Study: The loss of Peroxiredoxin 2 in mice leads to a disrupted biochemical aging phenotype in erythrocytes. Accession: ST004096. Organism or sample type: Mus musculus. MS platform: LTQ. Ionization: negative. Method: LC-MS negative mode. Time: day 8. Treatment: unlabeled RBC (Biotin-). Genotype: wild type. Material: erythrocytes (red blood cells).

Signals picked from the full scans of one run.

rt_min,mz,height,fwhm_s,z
5.77,703.6,3.4e3,3,-
5.77,674.6,3.4e3,2,-
5.77,430.2,3.0e3,4,-
5.77,640.6,3.0e3,4,-
5.77,873.0,1.6e4,4,-
5.77,522.0,1.1e4,3,-
5.77,622.7,9.5e3,10,1
5.77,246.3,9.2e3,4,-
5.77,721.6,9.2e3,6,-
5.77,342.5,6.4e3,8,-
5.77,508.0,6.0e3,4,-
5.77,708.8,5.8e3,5,-
5.77,619.0,4.9e3,3,-
5.77,523.6,4.8e3,3,-
5.77,705.7,4.8e3,3,-
5.77,496.5,4.5e3,2,-
5.77,275.2,3.8e3,2,-
5.78,353.5,1.3e4,8,-
5.78,236.2,1.1e4,8,-
5.78,400.2,1.0e4,6,-
5.78,723.0,9.2e3,5,-
5.78,888.5,8.8e3,4,-
5.78,505.1,6.3e3,3,-
5.78,507.3,6.1e3,6,-
5.78,817.6,4.4e3,4,-
5.78,321.5,4.3e3,4,-
5.78,901.5,3.7e3,7,-
5.78,627.3,1.6e4,5,1
5.78,885.2,1.3e4,2,-
5.78,506.3,9.4e3,6,-
5.78,667.5,9.1e3,9,-
5.78,354.4,9.0e3,3,-
5.78,565.6,8.3e3,4,-
5.78,395.4,8.2e3,4,-
5.78,467.4,8.0e3,3,-
5.78,483.4,6.7e3,3,-
5.78,609.6,5.6e3,6,-
5.78,695.2,5.5e3,8,-
5.78,612.1,4.9e3,5,-
5.78,614.3,2.8e3,2,-
5.79,420.5,1.2e4,4,-
5.79,498.0,1.1e4,3,-
5.79,637.0,9.6e3,8,1
5.79,805.5,8.6e3,2,-
5.79,691.5,7.9e3,11,-
5.79,510.8,6.9e3,3,-
5.79,779.3,6.6e3,3,-
5.79,268.4,6.2e3,14,-
5.79,826.5,5.4e3,8,1
5.79,379.2,4.9e3,2,-
5.79,929.4,4.8e3,5,-
5.79,490.7,3.6e3,3,-
5.80,660.7,1.4e4,12,-
5.80,720.9,1.1e4,7,-
5.80,813.5,9.3e3,6,-
5.80,767.5,9.0e3,13,-
5.80,248.3,8.7e3,5,-
5.80,542.3,7.0e3,3,-
5.80,383.4,5.9e3,6,-
5.80,358.2,5.8e3,6,-
5.80,465.5,5.6e3,6,-
5.80,612.8,4.7e3,4,-
5.80,456.3,4.6e3,2,-
5.80,555.3,3.4e3,8,-
5.80,527.4,3.0e3,3,-
5.81,652.5,1.5e4,4,-
5.81,561.6,1.4e4,36,-
5.81,819.6,1.4e4,5,-
5.81,399.0,1.3e4,2,-
5.81,315.3,1.0e4,6,-
5.81,363.7,1.0e4,2,-
5.81,709.7,9.1e3,6,-
5.81,188.1,7.2e3,3,-
5.81,556.3,7.0e3,2,-
5.81,413.6,5.9e3,4,-
5.81,676.8,5.6e3,10,-
5.81,498.3,5.5e3,3,-
5.81,264.3,5.5e3,13,-
5.81,438.5,4.3e3,4,-
5.81,266.3,2.7e3,3,-
5.81,804.4,8.7e3,4,-
5.81,830.5,7.5e3,3,-
5.81,872.0,5.8e3,4,-
5.81,361.4,4.5e3,8,-
5.81,382.5,4.4e3,2,-
5.81,378.5,4.1e3,3,-
5.81,715.6,4.1e3,8,-
5.81,907.0,4.0e3,5,-
5.81,501.5,3.6e3,7,-
5.81,308.4,2.5e3,2,-
5.82,604.1,1.4e4,3,-
5.82,696.8,1.3e4,2,-
5.82,138.2,9.5e3,8,-
5.82,181.1,9.2e3,22,-
5.82,154.2,7.4e3,5,-
5.82,749.4,6.8e3,5,-
5.82,263.2,6.8e3,5,-
5.82,708.0,6.6e3,8,-
5.82,571.5,5.4e3,2,-
5.82,578.8,5.4e3,6,-
